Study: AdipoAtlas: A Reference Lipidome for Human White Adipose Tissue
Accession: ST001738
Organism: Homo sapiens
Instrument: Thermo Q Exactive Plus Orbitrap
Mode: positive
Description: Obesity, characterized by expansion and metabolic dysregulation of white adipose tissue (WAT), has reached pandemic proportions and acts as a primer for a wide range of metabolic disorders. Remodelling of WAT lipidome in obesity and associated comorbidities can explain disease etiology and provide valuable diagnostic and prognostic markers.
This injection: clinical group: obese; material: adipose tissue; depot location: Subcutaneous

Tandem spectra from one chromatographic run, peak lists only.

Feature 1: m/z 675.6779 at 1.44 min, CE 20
peak_list = {59.0500: 10, 60.0537: 5, 89.0605: 42, 105.0707: 9, 117.0916: 15, 133.0862: 41, 175.0967: 5, 177.1124: 17, 227.2005: 100, 228.2046: 11, 255.2331: 6, 287.1472: 5, 327.1995: 6, 331.1752: 6}

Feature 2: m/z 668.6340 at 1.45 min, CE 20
peak_list = {61.9606: 35, 89.0604: 97, 109.1035: 34, 133.0864: 77, 199.1324: 60, 219.1363: 41, 227.2004: 100, 255.2314: 87, 306.3811: 41, 369.3004: 57, 432.4002: 45}

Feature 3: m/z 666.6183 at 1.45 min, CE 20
peak_list = {50.9285: 12, 59.0501: 100, 89.0604: 24, 115.0754: 14, 117.0911: 73, 133.0858: 28, 175.1331: 36, 562.8715: 15, 583.6550: 13, 606.4045: 15}

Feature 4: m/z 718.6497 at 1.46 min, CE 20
peak_list = {87.0449: 32, 89.0602: 100, 92.0855: 25, 95.0865: 28, 126.9328: 28, 133.0860: 94, 177.1128: 39, 193.0764: 30, 227.1997: 55, 255.2311: 54, 312.6758: 25, 370.6745: 25, 590.8080: 26}

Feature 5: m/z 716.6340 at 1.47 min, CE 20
peak_list = {59.0500: 14, 71.0793: 100, 71.0836: 35, 71.0863: 18, 87.0451: 7, 89.0605: 18, 101.0604: 51, 111.9921: 7, 133.0863: 24, 175.1331: 10, 177.1121: 12, 227.2011: 24}

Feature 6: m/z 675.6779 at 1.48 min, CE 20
peak_list = {53.9608: 5, 59.0501: 13, 87.0446: 6, 89.0605: 35, 105.0701: 6, 117.0914: 18, 133.0863: 32, 177.1121: 16, 227.2006: 100, 228.2039: 8, 239.1503: 7, 287.1486: 5, 288.0342: 6, 400.9576: 5}

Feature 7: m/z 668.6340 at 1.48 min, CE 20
peak_list = {80.9486: 29, 89.0602: 85, 92.8845: 25, 106.8792: 24, 133.0860: 70, 199.1334: 46, 227.2010: 100, 233.2371: 24, 255.2311: 67, 369.3010: 33, 390.0390: 26, 487.5238: 28}

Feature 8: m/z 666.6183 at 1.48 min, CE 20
peak_list = {57.9940: 16, 59.0501: 100, 80.9486: 18, 89.0604: 20, 117.0910: 69, 133.0860: 20, 175.1319: 27, 227.2020: 17, 255.2315: 28, 271.8328: 14, 337.2854: 16, 554.8675: 15, 601.0690: 16, 658.3356: 17}

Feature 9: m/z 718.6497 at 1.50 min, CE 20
peak_list = {89.0603: 84, 133.0859: 100, 177.1126: 48, 219.0171: 32, 227.2009: 31, 255.2334: 63, 298.3308: 26}

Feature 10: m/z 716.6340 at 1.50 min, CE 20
peak_list = {51.9203: 18, 59.0500: 58, 71.1041: 15, 87.0446: 26, 89.0604: 51, 91.1007: 16, 101.0601: 100, 105.0704: 22, 117.0911: 29, 130.1066: 17, 133.0861: 62, 177.1120: 36, 227.2013: 49, 546.8377: 18}

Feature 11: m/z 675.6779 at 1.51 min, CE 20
peak_list = {59.0501: 33, 89.0603: 44, 117.0912: 28, 130.1121: 10, 131.0181: 9, 133.0860: 40, 175.1337: 14, 177.1126: 14, 227.2005: 100, 263.8248: 14, 477.3241: 10, 495.3857: 10, 673.8429: 11}

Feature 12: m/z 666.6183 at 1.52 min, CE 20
peak_list = {59.0500: 100, 87.0448: 15, 117.0914: 76, 133.0860: 23, 175.1329: 40, 176.1359: 13, 233.1742: 17, 508.9547: 16, 586.4024: 15}

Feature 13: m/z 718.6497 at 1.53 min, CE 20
peak_list = {85.9502: 30, 89.0602: 96, 133.0859: 100, 177.1123: 51, 203.7791: 28, 255.2309: 74, 318.3874: 26, 517.1084: 34}

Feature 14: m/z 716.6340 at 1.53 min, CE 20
peak_list = {59.0500: 43, 61.9426: 17, 89.0604: 46, 101.0602: 87, 117.0917: 25, 133.0858: 100, 177.1121: 32, 225.1269: 26, 227.2006: 35, 229.9551: 17, 366.1660: 19, 389.0463: 18, 442.1880: 19, 494.8504: 18}

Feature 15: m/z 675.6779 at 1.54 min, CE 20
peak_list = {59.0500: 24, 71.0769: 46, 71.0816: 100, 71.0847: 16, 73.0294: 10, 89.0608: 17, 106.9493: 8, 115.0765: 12, 117.0911: 21, 126.0063: 8, 133.0869: 19, 175.1322: 14, 227.2002: 21, 634.3196: 9}

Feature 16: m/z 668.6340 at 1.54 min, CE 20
peak_list = {59.0500: 55, 79.9999: 42, 89.0605: 66, 117.0913: 62, 118.8861: 42, 133.0860: 66, 177.1114: 44, 199.1327: 77, 255.2317: 100, 362.9610: 50, 369.3013: 60}

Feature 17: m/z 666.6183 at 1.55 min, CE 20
peak_list = {59.0501: 100, 87.0445: 16, 89.0601: 34, 117.0913: 81, 118.0950: 16, 121.9777: 13, 133.0859: 19, 175.1332: 38, 177.1117: 18, 255.2319: 25, 303.0522: 13, 408.4215: 13, 441.5284: 13, 651.1579: 14}

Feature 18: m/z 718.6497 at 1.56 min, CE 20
peak_list = {59.0500: 30, 89.0604: 71, 133.0860: 100, 177.1125: 64, 255.2311: 68, 329.7768: 27, 329.9887: 29, 380.9612: 31, 449.2117: 30, 467.9123: 30, 476.2400: 28, 627.7183: 32}

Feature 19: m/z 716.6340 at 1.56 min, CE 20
peak_list = {59.0501: 50, 67.9909: 17, 89.0602: 58, 101.0601: 100, 117.0915: 31, 133.0859: 52, 162.9567: 17, 175.1327: 18, 177.1125: 40, 227.2008: 25, 233.1754: 21, 269.1522: 20, 427.4175: 17, 672.6183: 16}

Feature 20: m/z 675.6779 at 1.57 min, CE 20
peak_list = {59.0500: 100, 89.0605: 62, 97.8720: 27, 117.0915: 79, 118.0947: 28, 133.0861: 51, 177.1130: 34, 227.2005: 64, 439.0062: 26}

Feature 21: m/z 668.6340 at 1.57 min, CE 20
peak_list = {71.0769: 72, 71.0815: 100, 71.0847: 29, 89.0605: 16, 133.0858: 26, 255.2328: 16, 260.2350: 14, 456.0344: 16, 542.6888: 10, 593.6385: 12}

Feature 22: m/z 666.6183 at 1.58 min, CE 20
peak_list = {50.9533: 12, 57.0343: 12, 59.0500: 100, 89.0603: 18, 117.0915: 71, 133.0864: 20, 175.1328: 46, 233.1745: 15, 378.8043: 13, 421.3274: 13, 466.4229: 13, 478.9289: 14, 493.9983: 12, 563.2384: 13}

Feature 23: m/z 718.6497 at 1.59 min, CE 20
peak_list = {54.0857: 41, 73.0851: 31, 75.9921: 37, 89.0604: 85, 101.0603: 48, 133.0863: 100, 177.1119: 41, 383.9669: 35, 395.0002: 37, 609.4412: 37}

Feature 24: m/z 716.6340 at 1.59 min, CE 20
peak_list = {59.0501: 71, 70.0608: 20, 73.0293: 21, 85.0024: 18, 85.9328: 19, 89.0605: 62, 101.0606: 100, 117.0912: 51, 133.0864: 68, 155.8815: 18, 177.1121: 27, 227.2002: 68, 517.4910: 20}

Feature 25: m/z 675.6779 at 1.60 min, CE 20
peak_list = {59.0501: 87, 62.0154: 30, 74.0769: 32, 81.9722: 26, 89.0605: 45, 117.0912: 100, 118.0943: 36, 133.0863: 54, 175.1333: 57, 227.2027: 34, 258.2080: 41, 293.0309: 29, 346.2661: 34, 615.0614: 35}

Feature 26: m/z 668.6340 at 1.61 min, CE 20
peak_list = {89.0603: 84, 101.0970: 51, 128.0446: 52, 133.0861: 98, 199.1332: 100, 215.1287: 65, 227.2006: 94, 230.7376: 51, 249.9352: 51, 250.7673: 63, 331.7983: 51}

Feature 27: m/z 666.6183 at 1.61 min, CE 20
peak_list = {59.0501: 45, 60.0533: 6, 71.0794: 100, 87.0450: 7, 89.0603: 12, 95.8670: 6, 103.9715: 6, 117.0913: 37, 118.0953: 7, 175.1329: 25, 203.0548: 6, 233.1750: 8, 255.2341: 7, 436.3883: 7}

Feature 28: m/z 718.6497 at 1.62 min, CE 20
peak_list = {69.0538: 32, 89.0603: 100, 116.9841: 31, 133.0863: 82, 177.1115: 68, 255.2306: 42, 337.2724: 38, 539.6671: 35, 627.7925: 38, 698.8350: 39}

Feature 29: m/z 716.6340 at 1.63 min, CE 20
peak_list = {59.0501: 74, 67.0577: 19, 89.0604: 75, 101.0601: 100, 117.0912: 32, 121.9489: 21, 133.0862: 42, 162.8079: 17, 177.1118: 25, 227.2005: 44, 299.1532: 19, 327.1971: 24, 359.3012: 21}

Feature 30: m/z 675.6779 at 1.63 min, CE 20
peak_list = {59.0501: 100, 79.0857: 29, 89.0602: 40, 117.0916: 99, 118.0950: 35, 133.0861: 40, 175.1315: 39, 211.2413: 34, 227.1994: 57, 342.0291: 29, 408.2188: 32, 521.5331: 32, 572.2036: 36, 629.7668: 37}
